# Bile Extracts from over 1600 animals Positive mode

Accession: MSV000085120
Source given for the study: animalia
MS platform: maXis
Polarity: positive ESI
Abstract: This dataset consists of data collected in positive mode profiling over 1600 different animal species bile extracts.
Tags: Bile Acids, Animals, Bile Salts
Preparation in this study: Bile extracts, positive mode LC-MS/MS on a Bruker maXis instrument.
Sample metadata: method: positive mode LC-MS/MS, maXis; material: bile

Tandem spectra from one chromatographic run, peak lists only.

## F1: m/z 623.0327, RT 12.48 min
strong (>30%): 477.988 540.005 558.013 623.035
medium (5-30%): 289.940 329.956 331.953 333.950 351.959 353.955 393.970 413.974 415.968 455.987 457.983 475.995 478.983 540.995
weak (<5%): 247.936 269.936 287.947 290.926 292.924 309.956 311.951 373.956 395.969 411.981

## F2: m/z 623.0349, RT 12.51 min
strong (>30%): 477.990 540.007 558.017 623.031
medium (5-30%): 287.945 289.943 329.962 331.953 351.961 352.944 353.955 391.975 393.967 413.974 415.970 455.988 457.986 475.995 478.979 541.009 557.951
weak (<5%): 274.933 290.931 291.938 311.948 333.948 373.965 559.008

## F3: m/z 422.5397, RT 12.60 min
strong (>30%): 131.007 149.015 167.023 284.964
medium (5-30%): 155.029 190.995 206.920 223.056 225.054 230.893 272.104 284.067 297.893 315.002 324.924 353.250 359.710 383.267 386.017

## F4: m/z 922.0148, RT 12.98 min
strong (>30%): 301.143 922.017
medium (5-30%): 302.151 307.235 622.021 644.023 677.933 790.974

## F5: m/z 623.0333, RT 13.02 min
strong (>30%): 477.988 540.006 558.019 623.033
medium (5-30%): 289.945 290.925 331.954 333.953 351.955 353.951 393.969 413.977 415.971 455.987 457.983 475.992 541.006
weak (<5%): 125.994 204.976 287.950 291.936 309.950 329.960 371.967 373.970 395.962 478.989 559.020

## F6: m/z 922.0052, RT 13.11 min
strong (>30%): 922.017
medium (5-30%): 301.140 302.139 622.019

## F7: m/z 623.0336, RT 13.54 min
strong (>30%): 477.988 540.006 558.018 623.033
medium (5-30%): 289.940 331.954 351.958 353.948 393.968 413.977 415.973 455.985 475.994 541.012
weak (<5%): 204.974 245.937 269.941 287.947 290.928 291.940 329.957 352.944 373.964 395.965 411.981 457.985 478.985 559.018

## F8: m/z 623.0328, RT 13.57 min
strong (>30%): 477.989 540.006 558.017 623.032
medium (5-30%): 289.944 331.952 351.961 353.955 393.971 413.977 415.971 455.985 457.986 475.991 478.979 541.009
weak (<5%): 204.972 269.937 287.939 290.925 291.938 329.958 333.948 352.938 373.962 395.967 416.964 559.019

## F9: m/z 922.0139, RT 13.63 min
strong (>30%): 922.022
medium (5-30%): 301.140 622.026
weak (<5%): 621.971 705.703

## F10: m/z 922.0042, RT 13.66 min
strong (>30%): 301.146 335.232 437.533 786.834 789.940
